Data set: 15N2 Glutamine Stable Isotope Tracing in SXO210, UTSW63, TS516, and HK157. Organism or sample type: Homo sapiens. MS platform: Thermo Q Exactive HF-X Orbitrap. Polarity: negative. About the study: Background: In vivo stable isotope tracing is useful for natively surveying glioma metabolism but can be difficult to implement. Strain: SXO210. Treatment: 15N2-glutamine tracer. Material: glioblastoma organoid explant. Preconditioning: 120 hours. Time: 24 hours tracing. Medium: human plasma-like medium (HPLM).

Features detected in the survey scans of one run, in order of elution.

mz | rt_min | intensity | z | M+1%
310.902 | 8.83 | 1.0e5 | - | -
416.962 | 8.83 | 7.9e4 | - | -
77.040 | 8.85 | 5.6e5 | - | -
301.046 | 8.85 | 2.4e5 | - | -
354.032 | 8.85 | 7.9e4 | - | -
147.056 | 8.85 | 7.6e4 | - | -
164.463 | 8.85 | 7.5e4 | - | -
94.038 | 8.85 | 6.0e4 | - | -
77.800 | 8.85 | 5.5e4 | - | -
89.042 | 8.85 | 4.9e4 | - | -
313.081 | 8.87 | 1.8e5 | - | -
304.018 | 8.87 | 1.4e5 | - | -
171.066 | 8.87 | 1.2e5 | - | -
99.045 | 8.87 | 8.0e4 | - | -
202.975 | 8.87 | 7.6e4 | - | -
76.032 | 8.87 | 7.5e4 | - | -
297.107 | 8.89 | 4.0e5 | - | -
300.049 | 8.89 | 3.7e5 | - | -
239.082 | 8.89 | 2.2e5 | - | -
179.051 | 8.89 | 2.1e5 | - | -
217.989 | 8.89 | 2.0e5 | - | -
295.967 | 8.89 | 1.5e5 | - | -
239.008 | 8.89 | 1.3e5 | - | -
326.000 | 8.89 | 1.0e5 | - | -
300.491 | 8.89 | 9.8e4 | - | -
93.036 | 8.89 | 5.8e4 | - | -
257.115 | 8.91 | 4.7e5 | - | -
222.015 | 8.91 | 4.1e5 | - | -
99.009 | 8.91 | 2.7e5 | - | -
320.075 | 8.91 | 2.0e5 | - | -
237.989 | 8.91 | 1.3e5 | - | -
97.030 | 8.91 | 1.2e5 | - | -
284.029 | 8.91 | 8.9e4 | - | -
77.867 | 8.91 | 5.8e4 | - | -
121.055 | 8.93 | 9.5e5 | - | -
367.106 | 8.93 | 8.1e5 | 1 | 16
77.040 | 8.93 | 5.8e5 | - | -
282.034 | 8.93 | 4.1e5 | - | -
261.059 | 8.93 | 3.4e5 | - | -
125.024 | 8.93 | 3.2e5 | - | -
